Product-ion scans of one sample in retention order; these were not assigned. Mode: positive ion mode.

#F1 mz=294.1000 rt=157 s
[{160.100, 999}  {161.066, 638}  {132.074, 167}  {248.156, 98}  {133.106, 87}  {247.139, 68}]

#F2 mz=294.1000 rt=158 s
[{160.097, 999}  {161.068, 584}  {132.097, 177}  {248.157, 103}  {133.115, 70}  {247.146, 69}]

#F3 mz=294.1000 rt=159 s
[{160.133, 999}  {161.126, 515}  {132.123, 175}  {248.171, 90}  {247.207, 82}  {133.156, 73}]

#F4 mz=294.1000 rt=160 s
[{160.078, 999}  {161.072, 669}  {132.085, 167}  {248.163, 108}  {133.105, 85}  {247.139, 59}]

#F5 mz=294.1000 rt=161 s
[{160.099, 999}  {161.051, 730}  {132.083, 195}  {248.147, 110}  {133.100, 93}  {247.162, 57}]

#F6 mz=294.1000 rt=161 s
[{160.084, 999}  {161.055, 672}  {132.082, 175}  {248.146, 94}  {133.079, 93}  {247.149, 63}]

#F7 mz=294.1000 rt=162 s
[{160.065, 999}  {161.053, 591}  {132.062, 166}  {248.115, 80}  {133.099, 72}  {247.124, 62}]

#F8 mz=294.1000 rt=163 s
[{160.085, 999}  {161.059, 785}  {132.075, 179}  {248.125, 110}  {133.082, 109}  {247.129, 56}]

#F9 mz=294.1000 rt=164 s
[{160.086, 999}  {161.048, 447}  {132.083, 178}  {247.114, 70}  {248.135, 66}  {133.101, 60}]

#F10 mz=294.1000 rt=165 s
[{160.060, 999}  {161.059, 639}  {132.093, 180}  {248.139, 99}  {133.108, 79}  {247.132, 70}]

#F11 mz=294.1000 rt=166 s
[{160.062, 999}  {161.057, 488}  {132.110, 180}  {247.129, 82}  {248.144, 73}  {133.079, 63}]

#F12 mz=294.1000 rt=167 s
[{160.105, 999}  {161.052, 612}  {132.068, 182}  {248.139, 96}  {133.054, 80}  {247.140, 70}]

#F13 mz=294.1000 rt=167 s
[{160.066, 999}  {161.063, 679}  {132.061, 189}  {248.140, 106}  {133.061, 87}  {247.132, 77}]

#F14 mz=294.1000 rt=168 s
[{160.098, 999}  {161.055, 787}  {132.117, 164}  {248.151, 112}  {133.115, 106}  {247.151, 62}]

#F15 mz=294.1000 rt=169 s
[{160.113, 999}  {161.086, 642}  {132.144, 174}  {248.154, 105}  {133.128, 77}  {247.157, 70}]

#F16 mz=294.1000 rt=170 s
[{160.072, 999}  {161.065, 564}  {132.098, 160}  {248.178, 82}  {247.148, 67}  {133.097, 60}]

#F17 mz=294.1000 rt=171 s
[{160.033, 999}  {161.022, 784}  {132.089, 185}  {248.116, 119}  {133.047, 102}  {247.142, 67}]

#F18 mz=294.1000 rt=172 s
[{160.063, 999}  {161.070, 752}  {132.089, 181}  {248.154, 108}  {133.089, 102}  {247.130, 56}]

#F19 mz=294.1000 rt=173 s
[{160.082, 999}  {161.043, 799}  {132.068, 200}  {248.110, 118}  {133.053, 102}  {247.125, 63}]

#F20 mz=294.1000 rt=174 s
[{160.099, 999}  {161.071, 921}  {132.107, 181}  {248.103, 154}  {133.089, 122}  {247.124, 40}]

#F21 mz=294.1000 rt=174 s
[{160.076, 999}  {161.042, 731}  {132.084, 179}  {248.227, 111}  {133.111, 96}  {247.127, 65}]

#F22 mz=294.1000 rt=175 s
[{160.085, 999}  {161.074, 760}  {132.111, 180}  {248.160, 115}  {133.097, 99}  {247.143, 58}]

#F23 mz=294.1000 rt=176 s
[{160.081, 999}  {161.075, 516}  {132.093, 170}  {248.152, 76}  {247.141, 76}  {133.109, 65}]

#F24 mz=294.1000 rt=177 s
[{160.064, 999}  {161.030, 549}  {132.072, 182}  {248.088, 88}  {133.082, 84}  {247.079, 69}]

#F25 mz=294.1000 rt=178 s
[{160.064, 999}  {161.061, 739}  {132.084, 187}  {248.133, 112}  {133.110, 92}  {247.135, 68}]

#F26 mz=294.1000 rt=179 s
[{160.066, 999}  {161.051, 733}  {132.075, 175}  {248.118, 102}  {133.068, 84}  {247.084, 58}]

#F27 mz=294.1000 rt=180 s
[{160.091, 999}  {161.059, 821}  {132.108, 186}  {248.142, 122}  {133.092, 106}  {247.159, 67}]

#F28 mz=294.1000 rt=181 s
[{160.086, 999}  {161.095, 588}  {132.111, 185}  {248.131, 94}  {133.115, 82}  {247.127, 65}]

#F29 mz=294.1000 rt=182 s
[{160.099, 999}  {161.070, 618}  {132.098, 172}  {248.175, 104}  {133.085, 83}  {247.155, 66}]

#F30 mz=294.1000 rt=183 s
[{160.093, 999}  {161.072, 619}  {132.096, 176}  {248.165, 87}  {133.104, 77}  {247.159, 77}]

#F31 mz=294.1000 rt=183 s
[{160.104, 999}  {161.063, 701}  {132.120, 183}  {248.153, 117}  {133.087, 103}  {247.126, 55}]

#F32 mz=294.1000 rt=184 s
[{160.050, 999}  {161.040, 744}  {132.101, 175}  {248.138, 115}  {133.070, 93}  {247.136, 66}]

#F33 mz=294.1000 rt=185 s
[{160.078, 999}  {161.040, 778}  {132.105, 193}  {248.108, 109}  {133.101, 100}  {247.112, 62}]

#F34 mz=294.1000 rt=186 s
[{160.118, 999}  {161.068, 703}  {132.079, 175}  {248.159, 108}  {133.105, 93}  {247.111, 71}]

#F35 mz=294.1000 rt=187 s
[{160.057, 999}  {161.067, 485}  {132.077, 172}  {247.152, 72}  {248.134, 70}  {133.074, 65}]

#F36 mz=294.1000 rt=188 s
[{160.100, 999}  {161.095, 740}  {132.103, 190}  {248.154, 111}  {133.123, 106}  {247.183, 63}]

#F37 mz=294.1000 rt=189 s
[{160.108, 999}  {161.053, 463}  {132.094, 169}  {247.170, 86}  {248.132, 73}  {133.084, 58}]

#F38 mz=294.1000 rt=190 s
[{160.145, 999}  {161.101, 478}  {132.151, 169}  {247.149, 74}  {248.143, 70}  {133.124, 58}]

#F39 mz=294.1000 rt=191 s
[{160.078, 999}  {161.085, 645}  {132.104, 175}  {248.162, 120}  {133.105, 84}  {247.147, 66}]

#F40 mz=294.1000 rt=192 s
[{160.062, 999}  {161.049, 744}  {132.085, 170}  {248.120, 107}  {133.090, 84}  {247.140, 69}]

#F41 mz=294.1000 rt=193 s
[{160.062, 999}  {161.061, 579}  {132.100, 186}  {248.136, 82}  {133.114, 76}  {247.153, 64}]

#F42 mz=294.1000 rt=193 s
[{160.052, 999}  {161.044, 566}  {132.104, 177}  {248.108, 85}  {247.097, 76}  {133.089, 65}]

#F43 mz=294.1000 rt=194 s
[{160.060, 999}  {161.042, 402}  {132.074, 170}  {247.109, 71}  {248.124, 55}  {133.087, 50}]

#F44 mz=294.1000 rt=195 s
[{160.082, 999}  {161.066, 734}  {132.081, 188}  {248.152, 109}  {133.101, 102}  {247.167, 65}]

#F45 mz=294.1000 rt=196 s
[{160.090, 999}  {161.040, 633}  {132.090, 173}  {248.153, 116}  {133.071, 88}  {247.132, 61}]

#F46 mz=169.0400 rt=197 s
[{141.061, 999}  {151.992, 366}  {126.077, 104}  {151.067, 77}  {142.017, 46}]

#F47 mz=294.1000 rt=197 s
[{160.097, 999}  {161.045, 719}  {132.075, 185}  {248.121, 112}  {133.079, 94}  {247.101, 64}]

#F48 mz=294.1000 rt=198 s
[{160.079, 999}  {161.077, 758}  {132.108, 180}  {248.166, 114}  {133.106, 96}  {247.172, 74}]

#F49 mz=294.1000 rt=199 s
[{160.090, 999}  {161.067, 471}  {132.104, 179}  {248.157, 74}  {247.151, 67}  {133.116, 55}]

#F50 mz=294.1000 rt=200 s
[{160.111, 999}  {161.096, 729}  {132.114, 193}  {248.158, 113}  {133.143, 97}  {247.180, 52}]

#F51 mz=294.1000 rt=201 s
[{160.060, 999}  {161.043, 645}  {132.099, 184}  {248.141, 95}  {247.134, 77}  {133.083, 75}]

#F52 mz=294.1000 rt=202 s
[{160.069, 999}  {161.064, 749}  {132.107, 166}  {133.087, 105}  {248.135, 104}  {247.122, 73}]

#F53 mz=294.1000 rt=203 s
[{160.065, 999}  {161.063, 440}  {132.082, 171}  {247.131, 77}  {248.122, 69}  {133.081, 58}]

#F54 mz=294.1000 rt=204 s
[{160.090, 999}  {161.079, 643}  {132.098, 168}  {248.189, 102}  {133.108, 85}  {247.107, 75}]

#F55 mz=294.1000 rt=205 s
[{160.072, 999}  {161.065, 731}  {132.079, 168}  {248.126, 125}  {133.093, 92}  {247.133, 64}]

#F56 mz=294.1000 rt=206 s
[{160.067, 999}  {161.061, 670}  {132.069, 185}  {248.118, 101}  {133.068, 73}  {247.119, 65}]

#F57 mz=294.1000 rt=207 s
[{160.090, 999}  {161.063, 725}  {132.094, 176}  {248.150, 112}  {133.103, 90}  {247.172, 59}]

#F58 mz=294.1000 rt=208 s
[{160.086, 999}  {161.056, 512}  {132.104, 185}  {248.144, 90}  {247.117, 74}  {133.092, 66}]

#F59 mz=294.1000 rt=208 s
[{160.079, 999}  {161.083, 536}  {132.122, 171}  {248.186, 90}  {247.220, 83}  {133.109, 58}]

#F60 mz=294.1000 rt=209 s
[{160.064, 999}  {161.029, 734}  {132.078, 172}  {248.127, 110}  {133.054, 80}  {247.138, 58}]

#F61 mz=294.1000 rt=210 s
[{160.095, 999}  {161.063, 761}  {132.093, 172}  {248.116, 111}  {133.078, 108}  {247.155, 66}]

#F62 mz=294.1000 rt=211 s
[{160.066, 999}  {161.041, 741}  {132.086, 177}  {248.125, 111}  {133.082, 87}  {247.124, 69}]

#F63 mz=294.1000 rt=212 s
[{160.104, 999}  {161.070, 637}  {132.070, 184}  {248.154, 105}  {133.087, 82}  {247.123, 72}]

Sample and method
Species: Homo sapiens
Acquired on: LTQ Orbitrap Velos (Thermo Scientific)
Study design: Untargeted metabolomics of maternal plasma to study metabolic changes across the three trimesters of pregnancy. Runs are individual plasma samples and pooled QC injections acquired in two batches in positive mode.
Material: maternal plasma
Data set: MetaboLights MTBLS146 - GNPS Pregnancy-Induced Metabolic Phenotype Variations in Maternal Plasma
